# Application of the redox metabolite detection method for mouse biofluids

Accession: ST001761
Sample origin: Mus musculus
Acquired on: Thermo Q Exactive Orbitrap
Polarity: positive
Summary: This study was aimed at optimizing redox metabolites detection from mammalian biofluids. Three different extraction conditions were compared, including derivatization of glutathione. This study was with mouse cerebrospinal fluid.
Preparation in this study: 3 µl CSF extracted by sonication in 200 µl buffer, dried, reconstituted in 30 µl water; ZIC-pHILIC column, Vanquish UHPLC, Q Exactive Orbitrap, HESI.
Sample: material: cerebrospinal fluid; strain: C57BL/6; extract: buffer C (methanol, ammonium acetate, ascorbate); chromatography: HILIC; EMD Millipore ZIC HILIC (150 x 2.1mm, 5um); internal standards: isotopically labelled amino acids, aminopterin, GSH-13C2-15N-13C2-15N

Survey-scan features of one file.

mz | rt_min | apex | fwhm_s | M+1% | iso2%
562.766 | 20.21 | 2.9e4 | 9 | - | -
292.882 | 20.21 | 2.8e4 | 15 | - | -
74.097 | 20.21 | 2.4e4 | 54 | - | -
602.758 | 20.21 | 1.9e4 | 8 | - | -
121.040 | 20.21 | 1.7e4 | 12 | - | -
330.876 | 20.23 | 3.5e4 | 17 | - | -
430.823 | 20.23 | 3.3e4 | 20 | - | -
252.889 | 20.23 | 2.7e4 | 21 | - | -
306.902 | 20.23 | 2.5e4 | 17 | - | -
388.850 | 20.23 | 2.4e4 | 15 | - | -
496.794 | 20.23 | 1.9e4 | 12 | - | -
280.923 | 20.23 | 1.4e4 | 6 | - | -
111.080 | 20.23 | 1.4e4 | 17 | - | -
224.912 | 20.26 | 5.3e4 | 18 | - | -
302.902 | 20.26 | 3.1e4 | 17 | - | -
240.930 | 20.26 | 2.7e4 | 15 | - | -
346.894 | 20.26 | 2.3e4 | 14 | - | -
328.881 | 20.26 | 2.0e4 | 14 | - | -
366.868 | 20.26 | 1.7e4 | 14 | - | -
222.112 | 20.26 | 1.7e4 | 9 | - | -
194.154 | 20.26 | 1.5e4 | 23 | - | -
412.822 | 20.28 | 8.4e4 | 17 | - | -
284.867 | 20.28 | 6.5e4 | 44 | - | -
478.793 | 20.28 | 5.7e4 | 20 | - | -
434.829 | 20.28 | 2.7e4 | 27 | - | -
404.824 | 20.28 | 2.3e4 | 45 | - | -
684.705 | 20.28 | 2.1e4 | 8 | - | -
578.741 | 20.28 | 2.1e4 | 11 | - | -
288.888 | 20.28 | 2.0e4 | 11 | - | -
500.868 | 20.28 | 2.0e4 | 15 | - | -
186.918 | 20.28 | 2.0e4 | 17 | - | -
256.904 | 20.28 | 1.9e4 | 39 | - | -
394.879 | 20.28 | 1.9e4 | 8 | - | -
129.127 | 20.28 | 1.7e4 | 24 | - | -
150.128 | 20.28 | 1.6e4 | 12 | - | -
155.047 | 20.28 | 1.5e4 | 15 | - | -
374.827 | 20.28 | 1.5e4 | 6 | - | -
126.066 | 20.28 | 1.4e4 | 24 | - | -
141.127 | 20.28 | 1.4e4 | 26 | - | -
332.162 | 20.31 | 5.4e4 | 42 | - | -
390.830 | 20.31 | 4.3e4 | 20 | - | -
350.847 | 20.31 | 3.4e4 | 38 | - | -
518.786 | 20.31 | 2.8e4 | 15 | - | -
400.855 | 20.31 | 1.9e4 | 6 | - | -
101.071 | 20.31 | 1.5e4 | 9 | - | -
196.938 | 20.33 | 6.0e4 | 36 | - | -
308.856 | 20.33 | 2.3e4 | 30 | - | -
512.768 | 20.33 | 1.7e4 | 29 | - | -
156.945 | 20.36 | 5.5e4 | 36 | - | -
139.018 | 20.36 | 4.5e4 | 33 | - | -
456.811 | 20.36 | 2.8e4 | 21 | - | -
534.760 | 20.36 | 1.9e4 | 20 | - | -
238.180 | 20.36 | 1.6e4 | 17 | - | -
344.855 | 20.36 | 1.5e4 | 12 | - | -
428.796 | 20.38 | 4.4e4 | 26 | - | -
98.984 | 20.38 | 3.8e4 | 15 | - | -
494.767 | 20.38 | 3.6e4 | 26 | - | -
251.046 | 20.38 | 2.2e4 | 42 | - | -
137.025 | 20.38 | 2.2e4 | 32 | - | -
155.081 | 20.38 | 2.2e4 | 30 | - | -
600.731 | 20.38 | 1.8e4 | 9 | - | -
78.956 | 20.41 | 8.0e4 | 38 | - | -
268.863 | 20.41 | 3.8e4 | 29 | - | -
231.159 | 20.41 | 1.7e4 | 8 | - | -
284.875 | 20.41 | 1.6e4 | 27 | - | -
406.804 | 20.43 | 2.9e4 | 35 | - | -
472.786 | 20.43 | 2.3e4 | 17 | - | -
304.862 | 20.43 | 1.8e4 | 17 | - | -
121.086 | 20.46 | 1.8e4 | 21 | - | -
232.040 | 20.46 | 1.6e4 | 8 | - | -
112.076 | 20.46 | 1.5e4 | 21 | - | -
404.777 | 20.48 | 3.3e4 | 21 | - | -
388.803 | 20.51 | 5.3e4 | 30 | - | -
316.869 | 20.51 | 3.1e4 | 38 | - | -
338.805 | 20.51 | 2.8e4 | 23 | - | -
422.778 | 20.51 | 2.6e4 | 27 | - | -
366.821 | 20.51 | 2.6e4 | 27 | - | -
236.172 | 20.51 | 1.8e4 | 17 | - | -
180.087 | 20.51 | 1.6e4 | 12 | - | -
360.861 | 20.51 | 1.5e4 | 18 | - | -
328.865 | 20.51 | 1.4e4 | 20 | - | -
178.873 | 20.53 | 5.3e4 | 24 | - | -
300.841 | 20.53 | 4.6e4 | 29 | - | -
340.833 | 20.53 | 4.1e4 | 33 | - | -
284.837 | 20.53 | 2.7e4 | 26 | - | -
212.912 | 20.53 | 2.6e4 | 24 | - | -
354.826 | 20.53 | 2.5e4 | 26 | - | -
152.924 | 20.53 | 1.8e4 | 24 | - | -
216.868 | 20.56 | 5.0e4 | 26 | - | -
316.814 | 20.56 | 3.5e4 | 9 | - | -
298.813 | 20.56 | 3.5e4 | 27 | - | -
238.891 | 20.56 | 3.0e4 | 27 | - | -
172.919 | 20.56 | 2.5e4 | 23 | - | -
382.842 | 20.56 | 2.5e4 | 41 | - | -
446.796 | 20.56 | 2.5e4 | 29 | - | -
510.741 | 20.56 | 2.3e4 | 20 | - | -
376.836 | 20.56 | 2.0e4 | 27 | - | -
156.102 | 20.56 | 1.9e4 | 38 | - | -
133.065 | 20.56 | 1.8e4 | 38 | - | -
143.070 | 20.56 | 1.8e4 | 15 | - | -
250.843 | 20.56 | 1.6e4 | 17 | - | -
234.922 | 20.59 | 6.5e4 | 36 | - | -
356.807 | 20.59 | 2.3e4 | 24 | - | -
324.830 | 20.59 | 2.0e4 | 20 | - | -
444.769 | 20.59 | 1.8e4 | 24 | - | -
96.928 | 20.59 | 1.8e4 | 17 | - | -
476.795 | 20.59 | 1.7e4 | 14 | - | -
124.112 | 20.59 | 1.4e4 | 39 | - | -
262.165 | 20.59 | 1.4e4 | 8 | - | -
94.930 | 20.61 | 8.2e4 | 27 | - | -
117.102 | 20.61 | 1.8e4 | 14 | - | -
243.980 | 20.61 | 1.5e4 | 24 | - | -
143.118 | 20.61 | 1.4e4 | 29 | - | -
139.018 | 20.64 | 5.0e4 | 15 | - | -
202.917 | 20.64 | 4.8e4 | 42 | - | -
394.846 | 20.64 | 3.4e4 | 30 | - | -
194.877 | 20.64 | 3.2e4 | 18 | - | -
328.873 | 20.64 | 3.0e4 | 23 | - | -
202.892 | 20.64 | 2.4e4 | 32 | - | -
258.883 | 20.64 | 1.9e4 | 11 | - | -
450.803 | 20.64 | 1.6e4 | 24 | - | -
252.159 | 20.66 | 1.8e4 | 9 | - | -
182.009 | 20.66 | 1.7e4 | 18 | - | -
140.118 | 20.66 | 1.5e4 | 32 | - | -
190.050 | 20.66 | 1.5e4 | 9 | - | -
146.081 | 20.66 | 1.4e4 | 11 | - | -
178.903 | 20.69 | 6.1e4 | 45 | - | -
234.869 | 20.69 | 5.7e4 | 27 | - | -
580.322 | 20.69 | 1.7e4 | 14 | - | -
528.742 | 20.69 | 1.6e4 | 6 | - | -
406.851 | 20.71 | 1.8e4 | 11 | - | -
227.164 | 20.71 | 1.5e4 | 14 | - | -
314.897 | 20.74 | 2.2e4 | 24 | - | -
234.134 | 20.74 | 1.6e4 | 24 | - | -
150.128 | 20.76 | 1.5e4 | 9 | - | -
152.071 | 20.76 | 1.4e4 | 15 | - | -
149.071 | 20.79 | 1.4e4 | 8 | - | -
258.888 | 20.81 | 1.7e4 | 9 | - | -
126.066 | 20.81 | 1.5e4 | 8 | - | -
163.029 | 20.84 | 1.5e4 | 32 | - | -
145.170 | 20.89 | 1.9e4 | 44 | - | -
